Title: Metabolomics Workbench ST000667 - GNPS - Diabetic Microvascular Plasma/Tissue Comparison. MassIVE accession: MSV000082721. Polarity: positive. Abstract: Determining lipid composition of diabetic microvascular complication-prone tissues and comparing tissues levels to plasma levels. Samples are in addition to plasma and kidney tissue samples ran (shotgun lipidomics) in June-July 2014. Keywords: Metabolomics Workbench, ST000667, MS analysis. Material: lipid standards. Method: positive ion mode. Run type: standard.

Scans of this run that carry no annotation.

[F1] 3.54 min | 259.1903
59.064 (14) 98.975 (91) 138.967 (17) 140.965 (42)
156.961 (13) 157.972 (46) 158.013 (100) 176.023 (16)
180.977 (33) 181.016 (27) 198.976 (11) 199.002 (13)
199.024 (14) 199.044 (11) 213.156 (12) 217.019 (21)
218.021 (80) 240.985 (12)

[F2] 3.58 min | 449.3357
59.063 (100) 135.002 (3) 194.967 (4) 195.038 (14)
208.036 (4) 238.954 (13) 254.090 (3) 255.002 (3)
282.047 (3) 282.937 (8) 329.033 (5) 344.944 (4)
389.024 (6) 404.946 (9) 414.302 (5) 449.338 (84)

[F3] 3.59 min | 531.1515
225.045 (9) 266.999 (21) 337.143 (7) 355.070 (100)
356.064 (7) 357.069 (24) 364.872 (9) 364.924 (10)
390.970 (14) 408.943 (14) 408.985 (11) 419.046 (9)
420.039 (12) 428.970 (9) 470.924 (14) 486.963 (7)
515.124 (16) 531.156 (55)

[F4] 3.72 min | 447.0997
59.063 (19) 116.965 (20) 195.036 (91) 253.089 (100)
264.874 (9) 280.900 (31) 282.964 (20) 283.913 (9)
298.982 (9) 322.978 (19) 341.020 (48) 371.055 (30)
378.837 (10) 389.059 (24) 429.085 (52) 429.098 (24)
429.121 (9) 447.100 (11)

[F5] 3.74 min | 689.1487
59.063 (27) 105.071 (7) 286.169 (7) 356.082 (4)
431.228 (12) 432.066 (4) 432.238 (5) 512.256 (4)
550.282 (7) 552.290 (15) 582.958 (6) 627.252 (7)
628.841 (10) 644.810 (9) 654.132 (14) 671.330 (8)
672.347 (43) 689.151 (100)

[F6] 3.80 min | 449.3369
59.063 (77) 171.145 (2) 195.035 (12) 212.973 (6)
238.950 (9) 254.998 (3) 258.859 (3) 282.934 (9)
301.013 (5) 344.892 (10) 388.958 (4) 414.178 (6)
432.363 (4) 449.338 (100)

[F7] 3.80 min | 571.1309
135.062 (70) 296.930 (14) 326.962 (28) 344.980 (18)
360.898 (22) 371.230 (23) 386.894 (33) 388.975 (12)
401.980 (13) 403.029 (20) 413.278 (12) 415.031 (44)
420.899 (12) 466.896 (17) 477.061 (100) 509.168 (13)
536.151 (23) 553.122 (25)

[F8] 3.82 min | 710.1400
135.063 (25) 137.045 (3) 197.077 (12) 463.000 (7)
525.018 (8) 537.022 (100) 555.034 (5) 598.985 (13)
599.036 (48) 615.066 (42) 675.102 (17) 693.069 (3)
693.115 (4) 710.137 (31)

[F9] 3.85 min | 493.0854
135.062 (66) 238.995 (30) 299.118 (14) 326.964 (59)
341.021 (15) 344.982 (24) 363.171 (31) 364.184 (26)
373.007 (21) 388.985 (19) 415.031 (27) 420.237 (19)
430.085 (17) 432.970 (26) 433.034 (36) 476.306 (46)
477.048 (100) 493.088 (28)

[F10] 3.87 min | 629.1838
59.063 (33) 223.063 (5) 281.049 (4) 341.018 (3)
342.020 (5) 355.070 (14) 356.070 (18) 371.099 (14)
372.103 (20) 429.083 (4) 430.088 (5) 445.116 (7)
446.122 (8) 504.858 (4) 508.946 (5) 534.076 (4)
594.161 (7) 629.185 (100)

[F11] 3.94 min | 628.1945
207.032 (6) 223.064 (32) 241.074 (4) 267.000 (19)
281.052 (22) 285.009 (5) 297.083 (11) 299.061 (4)
341.018 (20) 355.070 (100) 359.029 (4) 371.102 (97)
389.111 (3) 429.089 (20) 445.120 (33) 593.155 (10)
611.167 (7) 628.194 (42)

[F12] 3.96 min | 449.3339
59.063 (88) 59.076 (13) 196.036 (13) 207.102 (5)
222.943 (5) 238.896 (5) 238.955 (5) 282.944 (6)
284.958 (6) 299.117 (6) 326.921 (6) 344.953 (4)
345.017 (22) 390.963 (9) 404.942 (9) 404.975 (11)
433.105 (9) 449.333 (100)

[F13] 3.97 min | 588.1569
135.063 (34) 197.080 (4) 326.966 (50) 344.971 (6)
387.004 (4) 388.979 (10) 403.033 (10) 405.015 (4)
415.035 (32) 465.047 (15) 477.051 (100) 481.082 (16)
493.082 (27) 553.113 (5) 588.157 (37)

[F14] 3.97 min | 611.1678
147.064 (5) 207.029 (4) 223.065 (19) 241.076 (4)
267.000 (19) 281.052 (10) 285.010 (9) 341.017 (16)
355.071 (91) 356.073 (5) 371.099 (100) 429.091 (13)
445.120 (22) 593.150 (6)

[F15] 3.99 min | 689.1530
59.063 (10) 281.061 (7) 282.055 (4) 355.057 (4)
355.074 (14) 356.070 (10) 372.106 (6) 400.991 (13)
416.036 (6) 490.063 (5) 505.084 (4) 506.081 (12)
550.020 (5) 564.065 (6) 580.108 (5) 654.126 (36)
672.148 (8) 689.153 (100)

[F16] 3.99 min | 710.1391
100.113 (10) 135.062 (28) 197.079 (13) 428.057 (4)
462.999 (5) 525.014 (8) 537.017 (100) 555.028 (8)
599.033 (49) 615.063 (38) 650.111 (28) 675.095 (20)
693.108 (5) 710.142 (37)

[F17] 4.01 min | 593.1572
221.082 (9) 266.998 (18) 267.010 (6) 281.049 (15)
285.013 (7) 326.967 (4) 355.066 (100) 371.106 (4)
400.985 (11) 415.019 (4) 472.977 (3) 577.127 (10)
577.148 (3) 593.156 (32)

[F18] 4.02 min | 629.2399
223.064 (42) 224.064 (24) 267.000 (20) 268.000 (16)
281.052 (21) 282.052 (19) 298.084 (11) 341.018 (17)
342.019 (22) 355.070 (78) 356.071 (100) 371.102 (71)
372.102 (91) 430.090 (26) 445.121 (19) 446.122 (43)
594.159 (17) 612.168 (12)

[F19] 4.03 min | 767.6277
117.093 (7) 175.133 (10) 233.178 (6) 291.224 (6)
349.259 (3) 483.353 (100) 750.574 (5) 750.611 (25)
750.647 (3) 767.631 (71)

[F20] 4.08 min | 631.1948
223.064 (17) 224.064 (13) 225.061 (13) 355.070 (21)
356.070 (43) 357.068 (53) 358.069 (54) 371.101 (22)
372.102 (50) 373.100 (57) 374.100 (66) 432.087 (14)
446.121 (11) 447.118 (14) 448.119 (26) 596.156 (14)
614.165 (10) 631.193 (100)

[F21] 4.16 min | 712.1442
135.062 (26) 136.060 (6) 197.076 (14) 198.079 (5)
457.188 (5) 465.001 (5) 527.008 (8) 538.021 (20)
539.014 (100) 545.870 (6) 589.879 (9) 601.034 (58)
601.070 (10) 617.061 (23) 617.090 (6) 677.106 (15)
695.109 (9) 712.137 (84)

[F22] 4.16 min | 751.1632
59.062 (24) 345.986 (3) 358.066 (1) 452.963 (2)
522.990 (2) 540.854 (2) 566.818 (8) 582.927 (3)
584.845 (12) 602.904 (2) 626.826 (8) 626.915 (1)
628.981 (1) 638.104 (3) 640.062 (1) 644.931 (1)
751.166 (100)

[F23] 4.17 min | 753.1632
59.063 (100) 60.064 (4) 128.953 (7) 464.857 (57)
563.098 (31) 587.024 (16) 628.826 (25) 628.905 (33)
630.781 (96) 630.862 (8) 630.919 (25) 631.006 (58)
646.852 (17) 647.058 (25) 692.862 (35) 693.187 (9)

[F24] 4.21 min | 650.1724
135.062 (62) 197.078 (29) 326.965 (39) 388.980 (32)
403.034 (15) 465.002 (9) 465.049 (13) 477.004 (18)
477.051 (84) 538.020 (6) 539.018 (27) 539.067 (76)
555.047 (13) 555.100 (48) 615.091 (24) 615.135 (19)
633.139 (36) 650.172 (100)

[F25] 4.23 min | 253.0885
59.063 (42) 116.968 (72) 134.978 (7) 195.036 (100)
253.089 (14)

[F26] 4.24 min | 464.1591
207.032 (8) 223.067 (16) 225.046 (7) 265.020 (5)
266.999 (18) 270.314 (10) 281.051 (43) 285.018 (5)
297.078 (7) 299.065 (8) 341.012 (6) 343.015 (6)
355.071 (100) 357.086 (14) 431.083 (5) 447.099 (4)
447.123 (6) 464.154 (5)

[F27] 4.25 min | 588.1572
135.062 (29) 197.078 (11) 326.965 (23) 344.978 (4)
387.003 (21) 388.982 (5) 403.034 (38) 405.014 (14)
415.037 (19) 421.042 (6) 449.019 (5) 465.049 (83)
477.053 (44) 481.081 (100) 493.084 (21) 553.120 (9)
571.130 (7) 588.158 (32)

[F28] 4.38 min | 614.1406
147.067 (7) 223.066 (7) 281.046 (15) 326.966 (9)
341.017 (24) 355.074 (8) 357.050 (12) 400.982 (31)
415.037 (27) 415.244 (8) 431.062 (13) 475.003 (29)
489.059 (23) 507.062 (12) 563.074 (34) 579.105 (81)
597.110 (28) 614.145 (100)

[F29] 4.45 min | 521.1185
195.035 (4) 207.032 (31) 209.010 (5) 223.063 (85)
225.044 (15) 265.018 (6) 281.050 (100) 297.083 (11)
299.059 (25) 326.969 (4) 341.015 (4) 400.986 (3)
503.109 (16) 521.118 (29)

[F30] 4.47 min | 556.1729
207.033 (22) 223.063 (62) 225.042 (8) 225.059 (18)
266.999 (15) 268.987 (5) 281.049 (81) 297.082 (44)
299.070 (29) 355.068 (60) 357.064 (11) 371.100 (74)
371.230 (7) 372.103 (5) 373.097 (14) 445.067 (5)
521.145 (6) 556.171 (100)

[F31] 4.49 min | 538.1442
207.032 (30) 209.011 (3) 223.064 (100) 225.043 (14)
281.052 (71) 297.083 (11) 299.062 (30) 503.107 (9)
521.118 (35) 538.141 (27)

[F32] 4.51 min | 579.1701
59.062 (81) 356.073 (11) 360.322 (11) 370.909 (8)
372.903 (12) 394.984 (8) 414.937 (24) 414.994 (20)
428.974 (12) 436.925 (8) 450.977 (17) 458.892 (9)
458.986 (21) 472.156 (24) 518.868 (9) 519.320 (16)
534.887 (12) 579.172 (100)

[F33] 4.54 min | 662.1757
135.063 (4) 343.064 (4) 400.984 (80) 418.996 (6)
462.996 (4) 477.051 (18) 489.054 (100) 539.065 (5)
551.070 (9) 555.101 (10) 567.109 (4) 645.147 (3)
662.176 (30)

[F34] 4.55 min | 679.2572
59.064 (20) 225.219 (5) 247.232 (5) 256.255 (5)
268.262 (6) 303.302 (25) 304.300 (11) 321.314 (33)
322.316 (8) 322.328 (8) 324.325 (8) 338.342 (82)
339.347 (87) 340.347 (100) 341.103 (7) 341.353 (36)
430.089 (5) 635.293 (6)

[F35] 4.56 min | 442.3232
104.992 (20) 327.288 (16) 360.323 (100) 376.275 (7)
407.260 (25) 425.283 (8) 442.324 (47)

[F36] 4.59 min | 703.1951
59.064 (28) 342.022 (2) 344.348 (11) 356.075 (8)
372.104 (10) 450.976 (13) 506.086 (5) 513.281 (3)
538.894 (3) 578.820 (8) 578.929 (3) 626.996 (28)
640.921 (5) 643.062 (4) 643.304 (5) 668.185 (8)
685.203 (4) 703.205 (100)

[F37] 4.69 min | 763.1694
59.063 (15) 355.069 (4) 356.070 (5) 401.985 (2)
415.033 (2) 476.002 (2) 489.060 (3) 490.058 (3)
505.087 (2) 506.086 (3) 564.069 (2) 564.090 (2)
579.107 (2) 580.105 (8) 654.122 (2) 712.112 (2)
728.139 (12) 763.171 (100)

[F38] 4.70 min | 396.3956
59.063 (100) 149.024 (15) 379.212 (11) 396.396 (34)

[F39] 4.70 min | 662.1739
135.063 (8) 326.968 (4) 384.945 (4) 400.984 (100)
418.994 (7) 462.949 (5) 463.000 (11) 477.052 (30)
489.055 (69) 539.071 (13) 551.070 (24) 555.102 (18)
567.105 (27) 627.131 (9) 645.148 (4) 662.175 (53)

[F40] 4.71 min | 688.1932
223.065 (21) 266.996 (11) 281.050 (19) 341.020 (27)
355.069 (85) 371.101 (35) 415.031 (12) 429.089 (64)
445.115 (23) 475.001 (16) 563.075 (12) 637.081 (8)
651.144 (18) 651.185 (9) 653.122 (48) 653.161 (19)
671.128 (8) 688.193 (100)

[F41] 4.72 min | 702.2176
223.062 (14) 267.001 (7) 281.051 (12) 283.041 (4)
285.007 (4) 297.082 (8) 299.058 (4) 341.016 (26)
355.072 (67) 371.102 (59) 429.090 (46) 445.117 (43)
505.115 (4) 519.130 (9) 651.144 (5) 667.190 (9)
685.180 (6) 702.211 (100)

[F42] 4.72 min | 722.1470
135.061 (6) 460.952 (60) 522.968 (7) 537.020 (6)
549.022 (100) 611.036 (20) 615.071 (7) 627.067 (23)
687.111 (4) 705.118 (3) 722.140 (44)

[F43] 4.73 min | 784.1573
135.062 (11) 197.078 (4) 460.950 (25) 522.965 (20)
599.028 (10) 611.037 (100) 673.053 (14) 689.086 (12)
784.157 (49)

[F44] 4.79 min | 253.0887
59.063 (37) 116.968 (64) 134.978 (6) 152.989 (3)
195.036 (100) 253.090 (14)

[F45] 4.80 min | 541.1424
224.060 (15) 225.056 (29) 226.067 (20) 281.052 (26)
282.050 (20) 283.048 (54) 284.045 (82) 343.066 (18)
344.067 (27) 355.072 (61) 356.067 (100) 356.889 (18)
360.086 (22) 418.035 (16) 506.100 (26) 524.107 (61)
524.131 (44) 541.149 (53)

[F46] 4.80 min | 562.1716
329.015 (18) 389.054 (88) 407.053 (19) 407.073 (4)
467.097 (100) 562.171 (35)

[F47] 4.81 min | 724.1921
135.062 (32) 197.079 (12) 400.985 (81) 402.969 (10)
418.993 (10) 461.949 (14) 462.950 (43) 462.998 (37)
539.021 (16) 539.065 (35) 550.021 (10) 551.020 (60)
551.066 (100) 613.034 (23) 613.083 (21) 629.073 (31)
629.111 (19) 689.147 (17)

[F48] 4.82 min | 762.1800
223.064 (8) 281.055 (17) 341.017 (18) 355.069 (51)
371.102 (20) 400.989 (24) 415.039 (16) 429.090 (12)
445.116 (10) 475.012 (11) 489.052 (34) 505.087 (26)
563.076 (22) 579.109 (41) 637.102 (7) 711.116 (14)
727.145 (51) 762.174 (100)

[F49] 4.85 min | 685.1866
149.049 (6) 221.085 (7) 223.064 (27) 266.997 (13)
281.053 (10) 297.081 (13) 341.020 (77) 342.012 (17)
355.071 (85) 359.029 (16) 371.103 (84) 429.090 (100)
430.093 (22) 445.121 (57) 458.874 (6) 651.156 (8)
667.175 (25) 667.201 (7)

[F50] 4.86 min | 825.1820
59.063 (13) 580.875 (3) 630.984 (4) 638.875 (3)
700.847 (3) 702.813 (5) 702.963 (3) 707.157 (4)
707.180 (6) 733.072 (12) 745.135 (3) 748.098 (26)
765.067 (4) 765.106 (7) 771.648 (3) 805.151 (3)
808.110 (10) 825.182 (100)

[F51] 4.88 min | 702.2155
207.033 (8) 223.064 (45) 266.999 (20) 281.052 (36)
297.083 (33) 299.062 (9) 315.093 (10) 341.018 (44)
355.070 (86) 359.029 (13) 371.101 (100) 429.088 (99)
445.119 (70) 519.138 (12) 651.143 (7) 667.174 (29)
685.184 (8) 702.210 (39)

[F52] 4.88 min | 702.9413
223.064 (27) 224.065 (9) 267.000 (23) 281.052 (33)
282.051 (15) 297.082 (17) 298.083 (9) 341.018 (44)
342.019 (27) 355.071 (100) 356.071 (67) 371.102 (81)
372.102 (65) 429.089 (53) 430.090 (54) 445.120 (50)
446.121 (57) 668.175 (28)

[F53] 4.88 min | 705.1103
223.063 (31) 342.018 (37) 343.017 (42) 355.071 (63)
356.071 (88) 357.069 (100) 358.069 (80) 371.102 (56)
372.102 (88) 373.100 (95) 374.100 (83) 430.090 (57)
431.087 (58) 432.087 (93) 446.120 (52) 447.118 (68)
448.119 (81) 670.174 (66)

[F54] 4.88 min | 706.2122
343.016 (16) 355.069 (13) 356.070 (15) 357.069 (41)
358.069 (18) 359.067 (20) 372.102 (13) 373.100 (37)
374.100 (17) 375.097 (19) 431.087 (25) 432.088 (13)
433.085 (21) 447.118 (26) 448.118 (15) 449.117 (22)
671.174 (20) 706.210 (100)

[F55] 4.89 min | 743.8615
59.063 (100) 60.067 (3)

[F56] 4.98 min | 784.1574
135.063 (13) 197.078 (5) 460.950 (30) 522.967 (27)
599.033 (14) 611.038 (100) 661.048 (4) 673.052 (17)
677.081 (5) 689.087 (21) 749.122 (10) 749.262 (4)
767.124 (6) 784.156 (70)

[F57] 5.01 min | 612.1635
207.032 (10) 223.064 (24) 225.045 (4) 266.999 (10)
281.051 (87) 285.008 (4) 297.081 (43) 299.062 (23)
355.071 (100) 371.099 (47) 373.078 (8) 595.133 (19)
612.162 (71)

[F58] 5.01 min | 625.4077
105.072 (21) 195.029 (3) 237.082 (17) 281.056 (6)
371.040 (11) 416.964 (5) 431.120 (16) 452.998 (6)
458.965 (6) 625.412 (100)

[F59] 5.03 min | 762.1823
223.062 (8) 281.051 (13) 355.070 (59) 371.102 (16)
400.988 (17) 415.033 (18) 429.091 (18) 431.066 (11)
475.003 (8) 489.056 (27) 505.088 (13) 563.082 (7)
579.087 (10) 579.113 (15) 711.107 (10) 727.143 (82)
745.149 (16) 762.180 (100)

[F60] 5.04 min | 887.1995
59.063 (14) 60.061 (1) 221.082 (1) 223.071 (2)
356.080 (4) 534.996 (1) 552.062 (4) 552.092 (1)
657.882 (2) 774.102 (9) 852.289 (4) 887.197 (100)

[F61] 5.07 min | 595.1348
223.063 (30) 281.052 (100) 297.081 (75) 299.056 (12)
355.071 (69) 384.902 (18) 401.192 (36) 415.948 (14)
430.846 (38) 432.967 (12) 445.013 (19) 472.924 (35)
483.096 (18) 484.102 (47) 488.933 (25) 534.962 (45)
550.901 (16) 595.136 (48)

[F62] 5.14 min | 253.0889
59.063 (41) 88.937 (4) 114.952 (3) 116.968 (79)
134.978 (6) 195.035 (100) 253.089 (14)

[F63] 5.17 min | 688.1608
281.048 (7) 326.969 (5) 355.070 (12) 371.101 (5)
400.985 (15) 415.037 (14) 431.065 (10) 460.950 (8)
475.007 (13) 489.053 (8) 505.090 (12) 549.014 (11)
563.076 (7) 565.880 (5) 637.090 (17) 653.121 (64)
671.118 (5) 688.165 (100)

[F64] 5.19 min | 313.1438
65.039 (4) 91.055 (83) 118.089 (4) 149.022 (100)
205.083 (29) 222.118 (7) 313.143 (44)

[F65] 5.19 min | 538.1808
207.032 (10) 209.049 (9) 221.085 (10) 223.063 (15)
266.999 (16) 281.050 (33) 283.063 (6) 285.011 (4)
297.084 (5) 299.063 (5) 341.018 (16) 355.069 (100)
357.086 (8) 371.102 (7) 429.088 (46) 431.107 (7)
521.123 (5) 538.180 (42)

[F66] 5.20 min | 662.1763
135.062 (29) 197.079 (10) 326.965 (17) 387.003 (8)
388.981 (20) 400.986 (100) 403.032 (19) 405.012 (7)
465.048 (43) 477.049 (90) 481.081 (35) 489.053 (71)
539.066 (41) 551.067 (14) 555.101 (76) 567.095 (21)
627.135 (7) 662.177 (73)

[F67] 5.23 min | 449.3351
59.062 (100) 195.036 (20) 208.956 (6) 222.954 (4)
240.946 (4) 256.965 (10) 284.983 (11) 300.940 (7)
300.958 (7) 300.977 (7) 326.932 (12) 326.999 (9)
344.937 (12) 386.891 (10) 386.927 (10) 388.964 (8)
431.901 (13)

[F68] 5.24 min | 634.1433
135.064 (11) 197.076 (15) 326.963 (9) 388.984 (14)
539.069 (100) 574.164 (4) 601.030 (5) 634.144 (51)

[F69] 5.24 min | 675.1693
59.063 (26) 341.008 (19) 401.987 (18) 416.038 (16)
417.027 (20) 508.827 (19) 536.771 (24) 550.792 (35)
550.842 (19) 550.936 (24) 552.029 (35) 552.866 (37)
554.995 (19) 612.846 (34) 614.865 (25) 640.085 (20)
658.093 (46) 675.163 (100)

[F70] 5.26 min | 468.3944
89.063 (8) 133.086 (11) 177.112 (8) 180.174 (4)
195.115 (5) 283.176 (64) 407.997 (3) 412.258 (3)
432.417 (3) 433.395 (3) 450.435 (8) 451.240 (6)
451.362 (23) 451.383 (8) 468.390 (100)

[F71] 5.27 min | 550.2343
147.080 (52) 161.096 (66) 266.998 (7) 267.037 (11)
281.051 (53) 283.064 (13) 297.083 (29) 299.068 (7)
355.069 (26) 369.121 (30) 371.109 (9) 387.140 (11)
429.933 (7) 443.152 (37) 515.193 (9) 533.186 (6)
533.204 (11) 550.231 (100)

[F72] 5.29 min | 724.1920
135.062 (27) 197.074 (6) 384.955 (7) 400.985 (100)
402.957 (6) 462.947 (8) 463.002 (50) 539.069 (27)
551.023 (14) 551.069 (88) 601.081 (9) 613.086 (15)
617.113 (6) 629.112 (22) 689.104 (7) 689.160 (7)
707.171 (7) 724.189 (84)

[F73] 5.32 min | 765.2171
59.063 (35) 281.054 (9) 355.074 (16) 356.070 (26)
358.065 (14) 402.986 (11) 403.982 (8) 430.089 (13)
492.048 (13) 506.092 (7) 507.077 (11) 508.084 (13)
579.553 (9) 580.530 (10) 582.109 (14) 714.108 (19)
730.148 (100) 748.154 (16)

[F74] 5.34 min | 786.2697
135.063 (22) 197.077 (16) 462.953 (28) 462.996 (28)
524.966 (33) 529.174 (33) 601.035 (33) 603.183 (14)
613.035 (85) 613.086 (16) 663.057 (25) 675.053 (34)
679.079 (30) 691.073 (31) 751.119 (21) 751.227 (100)
769.130 (20) 786.274 (78)
